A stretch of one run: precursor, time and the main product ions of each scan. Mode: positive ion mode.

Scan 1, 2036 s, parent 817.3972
377.030	100
815.394	76
817.392	71
184.073	54
361.037	53
815.383	50
695.378	44
815.499	41
437.181	31
769.359	31
327.229	30
201.007	30
246.093	28
157.122	26
379.129	26
404.292	26
389.348	25
483.311	25
167.098	25
813.825	25
121.102	24
383.209	24
419.225	24
486.269	24
553.259	24
242.179	24
153.102	23
460.030	23
462.313	23
495.366	23
514.177	23
364.126	23
459.327	23
586.882	23
405.253	22
417.720	22

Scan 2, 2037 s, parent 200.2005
200.201	100
181.990	32
178.979	25
135.120	23
124.959	21
196.000	21
134.845	19
149.062	18
183.969	17
159.973	16
188.982	16
158.976	15
150.972	14
158.854	14
174.972	14
140.043	11
130.137	6
159.124	6
187.070	5

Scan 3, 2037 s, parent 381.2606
381.260	100
145.100	69
362.232	51
349.735	50
105.065	48
366.231	44
177.161	43
362.175	43
374.208	43
379.277	40
203.032	39
318.224	39
379.255	39
145.064	39
254.202	38
146.101	37
273.128	37
353.183	37
150.142	36
158.999	36
179.115	36
340.031	36
354.743	36
374.701	36
304.169	35
109.062	34
318.316	34
136.931	34
211.121	34
235.095	34
317.196	34
185.120	33
195.961	33
225.160	33
347.300	33
365.197	33

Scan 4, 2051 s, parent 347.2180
333.243	100
345.210	48
347.218	33
123.045	30
308.160	29
201.963	28
314.750	28
265.217	26
314.189	26
163.089	25
344.235	25
277.072	24
147.110	24
320.114	23
329.279	23
177.156	23
195.071	23
204.161	23
158.992	22
218.985	22
318.117	22
182.986	22
136.060	21
210.956	21
292.177	21
302.680	21
313.165	21
133.068	20
178.139	20
319.314	20
287.202	19
331.179	19
144.027	18
165.089	18
293.200	18
305.360	18

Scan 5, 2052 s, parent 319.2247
319.223	100
316.725	37
265.140	35
317.208	34
256.139	31
258.176	30
218.191	28
199.124	26
225.136	26
255.759	26
317.242	26
208.098	25
309.789	25
306.196	25
189.066	24
198.115	24
291.188	24
141.045	24
296.054	23
281.165	23
295.172	23
147.011	22
185.095	22
271.163	22
300.991	22
193.007	22
248.141	22
205.160	21
241.087	21
242.231	21
316.332	21
188.154	21
234.154	21
287.943	21
304.190	21
304.679	21

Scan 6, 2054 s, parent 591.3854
589.374	100
588.336	84
481.314	67
489.242	64
575.288	64
524.281	61
553.331	58
591.381	58
529.333	54
574.434	53
139.059	52
479.766	51
163.056	50
531.005	50
179.091	49
507.822	48
166.153	47
212.165	47
261.037	47
501.853	47
555.258	47
219.170	46
151.106	45
361.177	45
525.256	45
559.328	45
585.381	45
589.425	45
457.203	43
234.054	42
167.144	41
184.093	41
497.231	41
152.088	40
346.041	40
563.351	40

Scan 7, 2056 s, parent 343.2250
343.222	100
315.205	35
122.093	32
312.047	32
197.087	32
134.094	31
318.156	31
297.187	30
293.221	29
237.130	27
162.143	26
330.178	26
341.212	26
137.092	25
274.068	25
298.261	25
326.215	25
335.674	25
155.089	24
181.100	24
182.161	24
212.838	24
315.336	24
211.046	24
245.180	24
282.005	24
278.139	23
313.231	23
287.276	22
326.312	22
315.816	21
333.895	20
116.984	20
340.288	20
209.120	19
260.163	19

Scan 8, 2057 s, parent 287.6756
222.082	100
225.148	92
258.144	89
162.171	86
233.139	81
171.155	79
122.049	72
163.956	72
231.055	72
268.025	68
119.091	67
136.072	67
241.069	65
198.118	64
235.245	62
286.175	62
285.338	61
111.124	60
254.172	60
184.074	58
136.927	57
186.084	57
285.204	57
115.999	54
201.135	54
229.010	54
238.237	54
135.074	53
204.775	51
234.069	51
204.045	50
273.160	47

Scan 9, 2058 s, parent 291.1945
291.193	100
276.123	58
272.697	56
275.199	47
201.071	46
135.993	44
131.037	43
220.228	43
137.099	41
277.218	40
274.012	39
261.162	36
278.212	36
104.107	35
151.013	35
97.075	34
149.134	34
189.129	34
135.112	33
151.126	33
231.176	33
273.216	33
288.129	33
133.102	31
188.990	31
245.074	31
257.161	31
154.946	30
169.104	30
234.103	30
109.100	29
159.125	29
219.178	29
118.924	28
170.018	28

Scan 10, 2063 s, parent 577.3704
577.371	100
184.068	17
429.102	17
136.074	16
393.735	16
199.147	16
312.103	16
231.064	15
313.281	15
251.169	15
338.262	15
300.280	14
336.192	14
179.125	14
575.363	14
375.756	14
415.747	14
416.769	14
154.936	13
369.190	13
424.764	13
495.303	13
574.854	13
255.206	13
202.126	13
119.097	12
298.055	12
392.986	12
263.135	12
352.175	12
364.339	12
388.223	12
117.055	12
177.122	12
263.164	12
265.126	12

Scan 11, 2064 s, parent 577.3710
577.372	100
478.817	48
311.221	46
133.059	44
542.975	43
116.991	43
479.292	41
165.107	40
264.291	40
575.292	40
291.165	39
301.143	39
399.350	38
191.183	37
259.167	37
485.125	37
549.323	37
189.189	36
293.201	36
371.218	35
508.261	35
558.337	35
184.077	34
199.119	33
295.179	33
574.325	33
282.266	32
560.339	32
65.911	31
175.093	31
195.099	31
257.215	31
299.258	31
337.280	31
395.390	31
561.168	31

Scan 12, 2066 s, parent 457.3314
457.331	100
455.273	53
411.007	45
231.167	37
178.160	35
455.314	32
187.149	30
441.340	26
366.292	26
437.282	26
109.096	25
172.116	25
185.017	25
233.196	25
454.292	24
177.045	23
54.902	23
159.120	23
336.175	23
393.668	23
184.074	23
417.344	23
229.152	22
256.173	22
278.128	22
369.293	22
119.083	22
107.101	21
376.319	21
411.214	21
177.129	21
241.203	21
285.252	21
397.318	21
446.341	21
438.375	21

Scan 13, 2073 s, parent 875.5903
438.296	100
439.302	48
875.581	27
266.281	22
420.289	17
421.302	13
392.997	12
284.289	11
268.298	10
480.332	10
498.321	10
440.304	8
289.118	7
395.256	7
104.112	7
347.255	7
143.088	7
315.240	7
355.268	7
418.232	7
449.398	7
703.494	7
375.105	6
544.330	6
560.312	6
661.986	6
305.245	6
438.362	6
392.903	6
419.273	6
179.181	6
560.220	6
133.103	6
136.025	6
297.262	6
483.038	6

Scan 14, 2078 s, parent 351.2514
351.249	100
349.231	46
320.291	10
133.114	8
289.163	8
220.887	8
349.168	8
315.198	7
186.019	7
211.144	7
155.077	7
292.911	7
321.232	7
150.047	7
218.147	7
130.049	6
301.173	6
318.209	6
215.103	6
245.123	6
97.061	6
153.127	6
153.166	6
331.259	6
341.187	6
294.151	6
349.140	6
310.160	6
319.722	6
172.970	6
179.026	6
108.087	5
205.151	5
99.061	5
305.054	5
320.213	5

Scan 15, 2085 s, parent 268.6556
267.111	100
97.063	70
132.073	68
227.112	68
251.188	67
119.934	63
185.009	59
188.048	59
95.084	58
126.091	57
229.115	56
258.150	56
243.060	54
239.128	51
249.222	49
259.080	47
136.929	46
197.134	46
240.140	46
200.124	44
117.049	43
266.238	42
266.169	37
257.154	36

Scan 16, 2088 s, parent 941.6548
480.314	100
481.321	59
479.311	59
439.319	53
485.324	49
941.654	39
486.327	37
457.329	28
467.310	28
421.305	26
440.326	25
490.279	25
449.318	24
175.147	23
482.261	19
716.483	18
482.321	17
233.156	16
422.312	13
939.554	13
715.987	12
937.646	12
393.312	12
459.335	12
717.561	12
483.332	12
207.128	11
247.173	11
483.298	11
498.324	11
206.015	11
487.342	11
483.265	10
173.098	10
438.331	10
149.094	10

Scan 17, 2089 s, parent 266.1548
107.086	100
118.928	96
233.133	92
239.841	85
256.077	79
133.893	77
225.139	77
206.143	71
264.181	71
144.156	69
167.067	69
173.929	67
212.145	67
223.202	65
189.162	63
217.029	63
264.120	54
189.772	46
234.285	42
226.181	35
152.984	29

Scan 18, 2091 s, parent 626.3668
626.371	100
286.068	77
287.071	63
624.405	58
623.423	58
223.088	51
333.332	48
319.209	44
292.320	43
374.889	43
534.252	43
252.058	43
390.286	43
395.219	43
305.165	42
309.239	42
562.491	42
623.355	42
179.109	41
329.224	41
360.254	41
440.369	41
447.269	40
274.285	39
311.323	39
387.212	38
575.763	38
310.313	38
400.685	38
534.327	38
616.441	38
623.388	38
353.205	37
503.443	37
513.333	37
531.320	37

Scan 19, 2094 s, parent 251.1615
251.164	100
251.159	89
229.070	36
175.106	32
99.039	30
167.087	27
176.075	26
249.144	22
195.076	21
249.115	20
241.189	16
241.931	15
249.181	14

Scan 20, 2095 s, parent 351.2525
351.249	100
349.231	48
184.066	18
349.265	9
349.173	9
315.240	8
229.130	8
273.164	8
207.138	8
133.098	8
147.114	8
177.169	8
135.081	7
214.090	7
335.197	7
121.100	7
229.152	7
260.141	7
290.757	7
332.239	7
195.132	7
277.145	7
331.378	7
149.091	7
225.169	6
236.084	6
349.051	6
63.001	6
209.846	6
302.230	6
331.306	6
332.077	6
204.158	6
239.183	6
263.113	6
313.027	6

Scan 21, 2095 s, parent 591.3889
591.396	100
588.520	69
571.367	54
378.211	52
272.218	51
589.493	51
371.175	47
303.175	46
335.259	45
589.375	43
139.040	43
586.675	42
251.125	41
420.198	40
464.352	40
120.968	37
170.152	37
369.278	37
473.216	37
151.069	36
531.265	36
349.296	35
534.230	35
150.140	34
184.069	34
382.279	34
553.506	34
180.135	34
413.290	34
564.432	34
131.044	33
264.275	33
510.342	33
588.305	33
187.149	32
266.108	32

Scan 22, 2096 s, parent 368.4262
368.425	100
121.098	10
349.288	9
135.081	8
295.124	7
184.074	7
196.978	7
267.154	7
191.150	7
252.103	7
349.200	7
49.910	6
119.091	6
224.129	6
181.132	6
265.175	6
199.043	6
304.031	6
144.854	6
185.066	6
339.221	6
353.226	6
105.069	6
161.130	6
253.146	6
95.083	6
133.041	6
135.116	6
209.146	6
333.242	6
157.099	6
281.221	6
299.169	6
327.888	5
359.787	5
145.100	5

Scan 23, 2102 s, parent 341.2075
341.208	100
129.067	49
257.227	39
320.138	39
245.133	36
133.066	34
166.969	33
202.112	33
323.155	33
158.999	32
332.077	32
159.074	30
297.242	28
338.781	28
162.199	27
279.191	27
151.123	26
277.175	26
339.312	26
172.124	26
284.093	25
313.059	25
285.186	24
305.297	24
195.168	24
275.218	24
291.232	24
314.210	24
303.019	23
339.196	22
279.101	21
325.171	21
304.148	21
177.161	19

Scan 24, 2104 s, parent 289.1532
289.154	100
258.159	42
259.173	36
175.087	34
236.102	33
233.078	33
268.077	33
123.041	30
250.154	30
287.049	30
223.099	29
238.172	28
270.200	28
199.141	27
239.250	27
286.144	27
121.099	26
147.121	26
279.104	26
248.162	23
267.101	23
238.141	23
249.184	22
233.102	21
270.148	20
263.119	19
269.217	19
165.152	18
176.957	18
219.126	18

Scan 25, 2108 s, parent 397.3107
137.044	100
378.310	96
377.314	95
395.218	89
397.312	86
395.258	78
119.089	65
261.271	64
214.174	62
394.336	62
379.308	60
359.293	59
109.108	55
191.056	54
110.973	53
157.017	53
207.101	52
211.002	52
159.125	51
293.169	51
361.191	51
383.185	51
249.184	50
255.203	50
340.225	50
107.083	49
138.099	49
273.193	49
365.751	49
254.898	48
263.183	48
338.375	48
380.248	48
382.329	48
160.122	47
173.129	47

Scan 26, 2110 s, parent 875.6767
443.351	100
426.341	59
397.297	38
301.232	31
343.261	30
875.667	29
415.318	27
431.327	27
375.249	26
325.293	25
238.145	25
871.538	25
490.205	24
872.464	24
343.291	24
425.342	24
206.197	23
772.472	23
326.233	23
269.201	22
427.181	22
429.679	22
149.138	22
229.152	22
261.149	22
434.338	22
155.853	22
431.379	22
469.137	22
576.280	22
486.378	21
643.434	21
135.117	21
177.085	21
191.164	21
221.148	21

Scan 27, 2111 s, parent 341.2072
283.230	100
339.291	60
109.079	57
335.769	53
289.301	52
323.027	52
135.120	51
301.246	51
227.193	50
64.974	49
269.006	48
309.190	47
326.233	43
121.095	42
123.050	42
149.125	42
119.077	41
197.981	41
322.273	41
339.200	41
105.036	40
171.124	39
279.121	38
290.198	37
338.149	37
339.246	37
133.096	36
297.197	36
320.067	36
325.261	36
173.085	35
91.056	33
109.104	33
187.157	33
236.164	33
299.161	33

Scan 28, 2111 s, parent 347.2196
347.216	100
293.138	70
203.065	39
107.082	36
281.722	35
259.157	34
251.163	32
171.077	30
216.131	30
91.034	29
201.158	29
247.089	29
327.262	29
345.173	28
345.235	27
249.116	25
292.136	24
313.179	24
191.073	24
341.191	24
149.002	23
256.001	23
163.160	22
311.250	22
331.263	22
335.205	22
289.149	22
147.129	21
163.120	21
257.109	21
261.210	21
191.136	20
296.184	20
149.060	20
261.181	20
161.168	19

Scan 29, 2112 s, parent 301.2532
259.158	100
250.157	87
260.821	55
283.246	55
291.956	54
282.268	52
155.070	51
267.095	50
202.121	50
288.682	50
177.032	49
289.098	47
191.139	46
184.118	45
258.924	45
241.199	44
123.114	43
177.160	43
239.225	43
293.160	43
183.104	43
218.138	42
227.178	42
164.084	41
291.680	41
247.236	40
267.215	40
291.192	40
133.105	39
183.937	39
261.769	39
267.170	39
121.111	38
283.011	38
182.078	37
235.004	37

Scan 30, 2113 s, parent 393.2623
393.259	100
391.251	71
145.103	61
391.289	54
377.299	42
386.348	41
371.260	40
119.091	38
357.258	38
158.058	37
204.184	37
137.043	36
335.190	36
374.289	36
325.186	35
239.091	34
337.243	34
184.074	34
390.286	34
197.212	33
150.028	32
310.072	32
262.268	31
295.228	31
304.100	31
359.240	31
157.095	31
232.068	31
346.282	31
376.296	31
349.683	30
355.256	29
95.088	29
161.132	29
373.282	29
155.013	28

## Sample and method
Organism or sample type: Mus musculus
Acquired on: maXis
Run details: material: feces
Dataset: Autism MIA mouse model 20140808
